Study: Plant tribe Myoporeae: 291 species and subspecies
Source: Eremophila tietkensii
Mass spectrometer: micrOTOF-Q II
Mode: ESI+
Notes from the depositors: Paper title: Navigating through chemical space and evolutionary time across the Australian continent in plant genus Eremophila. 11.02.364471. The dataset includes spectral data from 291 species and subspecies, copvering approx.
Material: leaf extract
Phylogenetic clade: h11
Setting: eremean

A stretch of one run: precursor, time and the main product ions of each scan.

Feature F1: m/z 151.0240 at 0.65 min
'66.0181': 309, '68.9814': 999, '69.9830': 202, '70.9792': 112, '82.0138': 167, '86.9924': 255, '96.9887': 77, '100.0257': 69, '110.0081': 428, '128.0188': 324

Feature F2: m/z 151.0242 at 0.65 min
'66.0183': 350, '68.9816': 999, '69.9817': 234, '70.9799': 104, '82.0135': 253, '86.9913': 369, '96.9880': 141, '110.0095': 573, '112.0053': 105, '128.0190': 266

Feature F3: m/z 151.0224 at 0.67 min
'66.0187': 301, '68.9816': 999, '69.9825': 106, '70.9809': 72, '82.0132': 189, '86.9921': 262, '96.9880': 88, '110.0088': 431, '111.0092': 83, '128.0203': 261

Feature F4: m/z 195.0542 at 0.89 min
'77.0375': 357, '81.0339': 89, '81.0701': 102, '91.0543': 487, '93.0690': 293, '103.0557': 149, '105.0657': 76, '121.0647': 999, '122.0662': 106, '149.0587': 235

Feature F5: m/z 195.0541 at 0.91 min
'77.0385': 416, '79.0533': 88, '81.0716': 76, '91.0548': 480, '93.0708': 395, '103.0537': 353, '121.0653': 999, '122.0683': 82, '131.0509': 78, '149.0586': 204

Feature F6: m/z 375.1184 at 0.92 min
'121.0636': 182, '149.0596': 999, '150.0637': 89, '167.0697': 121, '177.0567': 300, '179.0694': 107, '195.0656': 396, '196.0780': 96, '213.0788': 104, '215.0928': 136

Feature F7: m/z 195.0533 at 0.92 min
'77.0382': 438, '79.0546': 95, '81.0337': 71, '81.0697': 104, '91.0545': 403, '93.0699': 296, '103.0533': 269, '121.0643': 999, '122.0674': 89, '149.0591': 179

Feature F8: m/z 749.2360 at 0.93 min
'149.0595': 70, '163.0606': 25, '167.0726': 63, '177.0557': 102, '195.0652': 999, '196.0682': 95, '213.0759': 813, '214.0797': 71, '357.1207': 36, '375.1299': 29

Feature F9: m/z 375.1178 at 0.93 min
'121.0633': 164, '149.0607': 999, '150.0607': 125, '159.0402': 77, '167.0735': 57, '177.0513': 423, '179.0699': 103, '195.0691': 219, '196.0978': 56, '215.0930': 85

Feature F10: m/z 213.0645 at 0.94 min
'77.0373': 189, '79.0560': 108, '81.0697': 159, '91.0536': 336, '93.0707': 230, '103.0531': 181, '107.0461': 87, '121.0652': 999, '122.0706': 93, '149.0617': 380

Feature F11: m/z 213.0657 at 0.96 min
'77.0383': 191, '79.0544': 120, '81.0683': 191, '91.0557': 247, '93.0704': 215, '103.0530': 232, '107.0528': 92, '121.0646': 999, '149.0598': 407, '177.0484': 84

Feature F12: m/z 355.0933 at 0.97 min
'117.0325': 29, '135.0465': 26, '145.0287': 60, '149.0592': 100, '163.0395': 999, '164.0416': 95, '177.0530': 125, '181.0502': 33, '195.0641': 123

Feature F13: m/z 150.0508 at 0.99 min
'77.0391': 999, '78.0431': 198, '81.0318': 108, '81.0690': 111, '91.0536': 837, '93.0701': 176, '103.0543': 221, '105.0437': 108, '107.0708': 176, '121.0667': 165

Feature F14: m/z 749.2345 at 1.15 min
'149.0592': 90, '163.0606': 38, '167.0742': 61, '177.0520': 120, '178.0565': 25, '195.0656': 999, '196.0676': 113, '213.0759': 884, '214.0801': 114, '357.1233': 52

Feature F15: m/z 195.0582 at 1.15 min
'77.0389': 281, '79.0535': 115, '81.0302': 108, '81.0693': 183, '91.0547': 418, '93.0703': 395, '103.0547': 316, '105.0706': 114, '121.0650': 999, '149.0587': 129

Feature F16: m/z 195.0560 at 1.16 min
'77.0386': 368, '81.0332': 109, '81.0718': 149, '91.0540': 426, '93.0697': 482, '103.0544': 176, '121.0662': 999, '122.0681': 100, '131.0496': 105, '149.0586': 254

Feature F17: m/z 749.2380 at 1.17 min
'149.0611': 56, '163.0596': 36, '167.0714': 70, '177.0544': 125, '195.0654': 999, '196.0681': 105, '213.0763': 701, '214.0806': 80, '357.1229': 28, '375.1337': 39

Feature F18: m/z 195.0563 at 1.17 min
'77.0377': 401, '79.0543': 107, '81.0327': 84, '81.0690': 122, '91.0533': 387, '93.0702': 387, '103.0543': 221, '121.0638': 999, '122.0680': 71, '149.0609': 138

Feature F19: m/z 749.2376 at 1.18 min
'149.0642': 72, '163.0588': 41, '167.0703': 63, '177.0551': 111, '195.0658': 999, '196.0692': 108, '213.0761': 827, '214.0799': 75, '357.1183': 35, '375.1261': 37

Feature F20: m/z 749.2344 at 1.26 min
'149.0591': 83, '163.0606': 33, '167.0699': 62, '177.0538': 105, '195.0654': 999, '196.0688': 108, '213.0762': 798, '214.0786': 92, '357.1161': 33, '375.1323': 24

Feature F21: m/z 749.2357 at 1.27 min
'149.0602': 84, '163.0618': 25, '167.0699': 61, '177.0546': 92, '195.0652': 999, '196.0677': 103, '213.0758': 817, '214.0773': 71, '357.1199': 35, '375.1313': 26

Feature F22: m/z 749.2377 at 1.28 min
'149.0591': 79, '163.0618': 25, '167.0692': 66, '177.0549': 93, '195.0652': 999, '196.0692': 108, '213.0754': 821, '214.0791': 87, '357.1187': 30, '375.1295': 27

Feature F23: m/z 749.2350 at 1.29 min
'149.0592': 67, '163.0619': 37, '167.0694': 64, '177.0544': 103, '195.0652': 999, '196.0685': 97, '213.0757': 802, '214.0790': 90, '339.1049': 25, '357.1225': 33

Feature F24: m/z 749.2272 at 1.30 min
'149.0605': 66, '163.0603': 27, '167.0707': 58, '177.0543': 93, '195.0653': 999, '196.0684': 102, '213.0761': 804, '214.0795': 71, '339.1071': 25, '357.1177': 35

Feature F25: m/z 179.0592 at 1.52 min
'77.0381': 289, '79.0538': 526, '81.0694': 208, '91.0534': 192, '103.0542': 263, '105.0697': 999, '115.0557': 120, '133.0624': 450, '146.0355': 176, '161.0609': 376

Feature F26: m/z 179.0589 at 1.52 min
'77.0372': 424, '79.0542': 374, '81.0704': 221, '91.0529': 209, '103.0573': 208, '105.0698': 999, '115.0541': 135, '118.0406': 109, '133.0654': 366, '161.0600': 326

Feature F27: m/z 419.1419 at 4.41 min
'81.0708': 115, '109.0634': 98, '133.0679': 100, '151.0752': 563, '161.0598': 189, '179.0695': 999, '180.0731': 189, '197.0793': 663, '198.0846': 119, '239.0924': 144

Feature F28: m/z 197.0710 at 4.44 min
'71.0119': 77, '77.0406': 103, '79.0558': 157, '81.0695': 999, '82.0758': 59, '95.0888': 65, '105.0686': 334, '123.0870': 56, '133.0698': 87, '151.0720': 110

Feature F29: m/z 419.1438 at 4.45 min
'81.0700': 107, '133.0653': 82, '151.0752': 607, '152.0774': 83, '161.0579': 145, '179.0702': 999, '180.0741': 166, '197.0813': 967, '198.0846': 91, '239.0902': 174

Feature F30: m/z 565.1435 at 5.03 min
'379.0806': 413, '409.0891': 999, '427.1009': 876, '445.1034': 241, '469.1091': 340, '481.1142': 371, '499.1318': 268, '511.1190': 613, '529.1298': 672, '547.1411': 531

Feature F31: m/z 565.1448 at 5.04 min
'379.0771': 512, '409.0940': 934, '427.1035': 999, '445.1127': 292, '481.1176': 270, '499.1202': 327, '511.1207': 757, '512.1191': 292, '529.1326': 649, '547.1381': 522

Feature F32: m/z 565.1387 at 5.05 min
'379.0798': 338, '409.0920': 937, '427.1019': 999, '445.1113': 314, '457.1168': 305, '469.1123': 354, '499.1220': 340, '511.1265': 764, '529.1335': 702, '547.1441': 569

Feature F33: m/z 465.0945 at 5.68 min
'69.0321': 37, '85.0262': 128, '91.0418': 44, '127.0407': 60, '145.0500': 117, '303.0494': 999, '304.0525': 167, '305.0583': 36

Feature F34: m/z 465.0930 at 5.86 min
'85.0267': 137, '91.0384': 22, '97.0280': 28, '127.0370': 26, '145.0489': 30, '303.0507': 999, '304.0518': 184, '305.0574': 44

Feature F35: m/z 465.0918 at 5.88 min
'85.0281': 132, '97.0276': 21, '99.0417': 21, '127.0398': 52, '145.0500': 46, '303.0508': 999, '304.0557': 159, '305.0594': 33

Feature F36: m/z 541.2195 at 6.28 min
'81.0693': 307, '121.1021': 120, '149.0963': 999, '150.1026': 180, '167.1077': 531, '168.1083': 126, '177.0636': 93, '293.1433': 151, '311.1461': 453, '329.1641': 252

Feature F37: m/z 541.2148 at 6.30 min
'81.0704': 206, '149.0963': 999, '150.0990': 178, '167.1067': 826, '177.0566': 121, '293.1350': 161, '311.1490': 446, '312.1479': 197, '329.1591': 348, '331.1734': 105

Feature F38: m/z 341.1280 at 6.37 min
'133.0663': 175, '137.0596': 999, '138.0630': 155, '161.0594': 229, '175.0751': 256, '187.0780': 175, '219.0773': 141, '251.1080': 273, '291.1082': 135, '292.1048': 137

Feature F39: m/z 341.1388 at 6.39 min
'137.0586': 999, '161.0573': 196, '175.0713': 173, '219.0802': 159, '247.0667': 177, '251.1052': 256, '252.1091': 127, '279.1059': 235, '291.1075': 127, '292.1443': 106

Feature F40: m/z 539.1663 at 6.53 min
'133.0676': 63, '151.0736': 166, '161.0600': 160, '163.0399': 347, '179.0703': 999, '180.0716': 139, '181.0475': 443, '182.0510': 82, '197.0807': 583, '198.0823': 63

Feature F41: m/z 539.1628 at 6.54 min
'133.0659': 45, '151.0742': 106, '161.0607': 135, '163.0395': 366, '179.0692': 999, '180.0739': 125, '181.0503': 564, '182.0526': 72, '197.0813': 528, '198.0859': 61

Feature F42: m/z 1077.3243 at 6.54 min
'163.0350': 127, '179.0700': 168, '181.0503': 190, '197.0825': 424, '341.1268': 170, '359.1183': 192, '375.1006': 93, '377.1214': 999, '378.1252': 211, '539.1768': 314

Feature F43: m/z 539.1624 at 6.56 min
'109.0639': 91, '133.0636': 77, '151.0740': 183, '161.0598': 132, '163.0399': 395, '179.0706': 999, '180.0719': 114, '181.0498': 598, '182.0515': 70, '197.0817': 566

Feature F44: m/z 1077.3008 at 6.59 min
'163.0407': 152, '179.0690': 288, '181.0494': 271, '197.0823': 348, '341.1173': 101, '359.1142': 228, '377.1239': 999, '378.1236': 152, '539.1682': 204, '540.1784': 86

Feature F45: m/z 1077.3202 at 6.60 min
'163.0370': 112, '179.0687': 290, '181.0491': 261, '197.0795': 699, '341.1224': 127, '357.1071': 86, '359.1118': 314, '377.1229': 999, '378.1239': 231, '539.1817': 301

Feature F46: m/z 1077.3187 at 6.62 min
'163.0368': 86, '179.0707': 170, '181.0494': 223, '197.0818': 433, '325.0925': 77, '341.1237': 110, '359.1155': 270, '377.1217': 999, '378.1274': 167, '539.1750': 185

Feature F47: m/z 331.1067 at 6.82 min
'81.0708': 112, '97.0303': 49, '103.0526': 139, '109.0673': 75, '119.0484': 91, '131.0488': 999, '132.0534': 50, '137.0605': 86, '149.0677': 68, '165.0558': 83

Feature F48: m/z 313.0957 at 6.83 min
'77.0404': 46, '91.0542': 111, '103.0543': 215, '109.0668': 56, '119.0475': 87, '131.0480': 999, '133.0522': 40, '137.0574': 43, '149.0972': 44, '165.0601': 46

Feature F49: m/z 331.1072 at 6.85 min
'79.0511': 53, '81.0712': 161, '103.0549': 204, '109.0625': 102, '119.0467': 61, '131.0496': 999, '132.0504': 105, '137.0560': 87, '149.0932': 69, '165.0493': 60

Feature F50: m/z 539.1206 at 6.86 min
'85.0310': 63, '161.0614': 55, '163.0338': 49, '177.0499': 48, '179.0703': 999, '180.0724': 166, '197.0821': 69, '377.0911': 625, '378.0929': 132, '379.0813': 83

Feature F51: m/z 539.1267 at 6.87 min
'163.0417': 94, '177.0561': 90, '179.0700': 999, '180.0688': 154, '197.0762': 80, '257.1448': 68, '377.0846': 869, '378.1068': 229, '379.0942': 82, '420.0933': 65

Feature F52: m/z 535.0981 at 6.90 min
'81.0342': 113, '85.0257': 52, '97.0275': 43, '109.0298': 109, '127.0397': 195, '145.0543': 77, '149.0988': 58, '159.0258': 73, '287.0558': 999, '288.0591': 134

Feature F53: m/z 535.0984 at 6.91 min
'81.0332': 43, '85.0288': 97, '105.0190': 45, '109.0278': 145, '127.0406': 94, '145.0474': 56, '159.0253': 142, '231.0513': 60, '287.0560': 999, '288.0568': 153

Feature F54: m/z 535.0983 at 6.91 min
'85.0266': 204, '105.0181': 62, '109.0274': 55, '127.0390': 178, '145.0516': 66, '167.1046': 53, '287.0556': 999, '288.0596': 139, '289.0647': 57, '311.1570': 66

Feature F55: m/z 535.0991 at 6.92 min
'85.0273': 191, '87.0053': 69, '109.0287': 127, '127.0403': 94, '145.0483': 114, '159.0257': 119, '231.0507': 55, '287.0551': 999, '288.0563': 191, '311.1523': 72

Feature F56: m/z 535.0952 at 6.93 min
'81.0312': 45, '85.0282': 123, '87.0052': 40, '105.0166': 52, '109.0263': 73, '127.0375': 208, '145.0498': 58, '159.0301': 72, '287.0547': 999, '288.0568': 180

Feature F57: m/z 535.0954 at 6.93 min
'85.0285': 75, '86.0313': 53, '105.0174': 120, '109.0295': 71, '127.0382': 189, '128.0512': 55, '159.0279': 99, '231.0557': 46, '287.0574': 999, '288.0569': 191

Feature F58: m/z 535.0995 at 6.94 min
'69.0350': 38, '85.0273': 100, '97.0276': 49, '109.0253': 43, '127.0386': 235, '145.0476': 76, '159.0287': 106, '231.0514': 44, '287.0548': 999, '288.0572': 238

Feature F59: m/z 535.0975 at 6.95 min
'81.0336': 75, '85.0270': 87, '105.0153': 51, '109.0279': 67, '127.0394': 163, '145.0512': 56, '159.0341': 82, '231.0471': 62, '287.0531': 999, '288.0613': 159

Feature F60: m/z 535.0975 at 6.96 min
'69.0328': 50, '85.0270': 120, '99.0426': 54, '105.0170': 50, '109.0281': 133, '127.0375': 132, '145.0496': 82, '159.0297': 61, '287.0547': 999, '288.0573': 111

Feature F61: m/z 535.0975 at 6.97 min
'85.0292': 66, '97.0267': 46, '105.0192': 45, '109.0294': 73, '127.0376': 137, '145.0485': 164, '159.0266': 71, '231.0498': 57, '287.0543': 999, '288.0569': 177

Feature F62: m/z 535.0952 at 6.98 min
'85.0288': 133, '97.0316': 70, '99.0454': 59, '109.0273': 60, '127.0375': 174, '145.0473': 100, '159.0289': 100, '231.0450': 67, '287.0565': 999, '288.0627': 188

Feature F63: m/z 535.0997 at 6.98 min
'69.0325': 43, '85.0287': 89, '97.0329': 52, '109.0300': 48, '127.0392': 143, '145.0515': 39, '147.0254': 40, '159.0289': 101, '287.0550': 999, '288.0608': 104

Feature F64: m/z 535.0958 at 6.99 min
'99.0451': 63, '105.0175': 43, '109.0264': 49, '127.0372': 156, '145.0468': 52, '149.0895': 55, '159.0277': 104, '231.0518': 42, '287.0544': 999, '288.0625': 190

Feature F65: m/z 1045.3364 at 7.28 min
'147.0451': 115, '165.0546': 315, '179.0688': 216, '197.0830': 453, '198.0886': 70, '341.1237': 119, '343.1210': 242, '361.1277': 999, '362.1341': 130, '523.1680': 67

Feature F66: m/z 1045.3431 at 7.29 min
'147.0464': 90, '165.0540': 307, '179.0697': 135, '197.0824': 449, '198.0889': 92, '343.1128': 346, '344.1114': 87, '361.1261': 999, '362.1348': 281, '523.1774': 133

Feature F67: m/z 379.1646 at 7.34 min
'91.0567': 66, '121.0631': 184, '149.0605': 999, '150.0661': 75, '167.0710': 119, '168.0662': 76, '177.0544': 572, '178.0518': 63, '178.1000': 72, '195.0646': 137

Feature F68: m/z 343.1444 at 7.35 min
'77.0376': 116, '79.0540': 166, '93.0342': 106, '93.0703': 447, '121.1028': 325, '131.0500': 108, '149.0953': 914, '150.1019': 187, '159.0440': 187, '177.0562': 999

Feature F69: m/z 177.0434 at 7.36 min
'77.0387': 999, '79.0543': 281, '91.0536': 498, '92.0585': 143, '93.0690': 286, '103.0552': 713, '105.0695': 322, '121.0648': 383, '131.0491': 564, '159.0422': 207

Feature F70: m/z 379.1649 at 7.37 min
'81.0704': 34, '121.0662': 227, '121.0993': 41, '149.0597': 999, '150.0632': 84, '167.0697': 111, '167.0994': 37, '177.0551': 406, '178.0598': 99, '195.0652': 86

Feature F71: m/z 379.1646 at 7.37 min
'91.0526': 35, '93.0693': 59, '121.0647': 354, '149.0598': 999, '150.0658': 90, '167.0692': 103, '167.1031': 51, '177.0551': 562, '178.0574': 38, '195.0657': 125

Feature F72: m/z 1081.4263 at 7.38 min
'177.0542': 191, '195.0648': 185, '343.1547': 345, '344.1580': 50, '361.1649': 772, '362.1656': 190, '379.1747': 999, '380.1800': 199, '381.1789': 39, '541.2246': 51

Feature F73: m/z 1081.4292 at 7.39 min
'177.0544': 241, '195.0647': 162, '343.1555': 330, '344.1527': 69, '361.1660': 833, '362.1676': 165, '363.1689': 36, '379.1745': 999, '380.1762': 206, '541.2254': 47

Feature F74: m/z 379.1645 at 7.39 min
'93.0704': 51, '121.0652': 257, '149.0600': 999, '150.0639': 88, '159.0447': 37, '167.0704': 77, '167.1077': 41, '177.0549': 512, '178.0598': 59, '195.0654': 156

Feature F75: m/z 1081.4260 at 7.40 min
'177.0547': 217, '195.0657': 202, '343.1543': 421, '344.1558': 94, '361.1639': 887, '362.1654': 227, '379.1760': 999, '380.1775': 235, '381.1758': 44, '541.2215': 29

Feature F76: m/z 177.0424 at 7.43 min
'77.0387': 894, '79.0545': 423, '91.0559': 467, '93.0690': 543, '103.0541': 999, '105.0691': 662, '121.0659': 454, '131.0481': 697, '159.0449': 203, '162.0300': 155

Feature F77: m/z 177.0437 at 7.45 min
'77.0389': 999, '79.0523': 336, '91.0544': 567, '93.0703': 446, '103.0543': 989, '105.0714': 482, '121.0623': 311, '131.0478': 750, '159.0429': 242, '162.0331': 190

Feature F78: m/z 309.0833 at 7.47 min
'79.0504': 50, '83.0484': 119, '106.0656': 51, '117.0337': 54, '132.1530': 55, '135.0436': 95, '136.0545': 53, '145.0307': 93, '163.0382': 999, '164.0387': 160

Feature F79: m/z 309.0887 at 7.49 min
'83.0491': 190, '89.0365': 33, '93.0687': 54, '109.0262': 42, '117.0333': 63, '135.0419': 142, '145.0289': 158, '149.0963': 70, '163.0392': 999, '164.0420': 120

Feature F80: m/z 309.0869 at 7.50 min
'83.0479': 67, '89.0413': 42, '93.0716': 32, '117.0304': 44, '118.0446': 28, '121.1041': 36, '135.0446': 130, '145.0284': 151, '163.0390': 999, '164.0416': 80

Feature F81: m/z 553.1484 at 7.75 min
'177.0530': 256, '179.0703': 999, '180.0733': 106, '373.1327': 56, '391.1010': 303, '392.0975': 94, '539.6832': 47

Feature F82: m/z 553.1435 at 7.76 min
'97.0286': 84, '133.0685': 51, '161.0501': 74, '177.0552': 316, '179.0701': 907, '180.0778': 78, '373.1321': 61, '391.1033': 999, '392.1080': 143, '483.7253': 52

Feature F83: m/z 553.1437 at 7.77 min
'85.0290': 33, '109.0464': 26, '177.0488': 65, '177.1071': 28, '179.0679': 452, '180.0700': 71, '197.0929': 35, '391.1025': 999, '392.1012': 259, '393.1052': 25

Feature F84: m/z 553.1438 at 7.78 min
'81.1018': 21, '145.0432': 23, '177.0581': 38, '179.0706': 159, '391.1031': 999, '392.1052': 290, '393.1089': 54, '433.1115': 26, '512.9067': 22

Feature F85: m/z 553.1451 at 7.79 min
'85.0245': 21, '179.0697': 65, '180.0721': 22, '376.0817': 22, '391.1027': 999, '392.1029': 189, '393.1013': 60

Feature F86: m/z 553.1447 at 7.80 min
'177.0533': 22, '179.0672': 77, '376.0716': 23, '391.1037': 999, '391.2230': 37, '392.1072': 312, '393.1048': 42

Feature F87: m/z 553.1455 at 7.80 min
'179.0683': 18, '376.0770': 30, '391.1021': 871, '392.1059': 197, '393.1041': 21, '553.1524': 999

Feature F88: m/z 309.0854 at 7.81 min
'83.0486': 58, '85.0407': 26, '111.0452': 33, '135.0451': 86, '145.0276': 112, '163.0400': 999, '163.1096': 26, '164.0410': 108, '192.1025': 34, '210.1114': 45

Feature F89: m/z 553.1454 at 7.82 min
'376.0807': 23, '391.1024': 999, '392.1091': 175, '393.1009': 39

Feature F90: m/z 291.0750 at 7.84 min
'67.0574': 47, '89.0404': 53, '111.0390': 54, '117.0308': 81, '135.0420': 107, '145.0307': 166, '146.0268': 51, '163.0390': 999, '164.0452': 82, '185.0901': 59

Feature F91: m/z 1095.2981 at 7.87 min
'163.0351': 26, '291.0845': 211, '292.0847': 68, '293.0850': 32, '309.0970': 999, '309.2235': 33, '310.0981': 183, '311.1227': 33, '617.1852': 27

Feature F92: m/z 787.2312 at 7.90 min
'163.0397': 114, '164.0417': 29, '165.0590': 28, '291.0843': 411, '292.0834': 65, '309.0974': 999, '310.1015': 138, '311.1103': 32, '471.1263': 24

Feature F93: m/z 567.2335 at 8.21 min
'149.0958': 999, '150.1014': 146, '161.0582': 43, '167.1030': 295, '168.1070': 49, '179.0686': 197, '293.1363': 176, '294.1414': 72, '311.1505': 268, '312.1506': 95

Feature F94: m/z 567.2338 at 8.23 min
'121.0992': 77, '149.0955': 999, '150.0986': 162, '166.8546': 54, '167.1049': 463, '179.0716': 139, '293.1385': 345, '311.1475': 289, '312.1504': 59

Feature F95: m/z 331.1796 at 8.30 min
'71.0477': 537, '117.0751': 249, '121.0973': 187, '127.1118': 854, '129.0840': 170, '131.0485': 705, '204.0768': 327, '205.0878': 999, '225.1284': 184, '313.1813': 602

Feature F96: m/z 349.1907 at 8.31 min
'71.0479': 133, '127.1152': 264, '173.0569': 114, '225.1281': 204, '227.1081': 127, '295.1715': 176, '313.1808': 760, '314.1860': 171, '331.1884': 999, '332.1962': 261

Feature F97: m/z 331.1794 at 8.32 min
'71.0483': 357, '117.0753': 147, '127.1109': 811, '129.0694': 208, '131.0494': 528, '204.0806': 437, '205.0868': 999, '225.1222': 216, '295.1674': 269, '313.1764': 718

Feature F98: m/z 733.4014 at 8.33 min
'313.1776': 116, '314.1794': 37, '331.1908': 999, '332.1913': 232, '349.2000': 174, '350.2052': 64

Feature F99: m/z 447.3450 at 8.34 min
'114.1264': 985, '158.1177': 96, '345.3235': 999, '346.3318': 197, '358.3081': 93, '359.2998': 55, '389.3275': 85, '403.3683': 366, '404.3733': 53, '429.4307': 53

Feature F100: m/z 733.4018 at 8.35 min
'257.1115': 30, '313.1820': 88, '314.1802': 31, '331.1890': 999, '332.1931': 239, '333.1996': 24, '349.1989': 193, '350.2018': 55
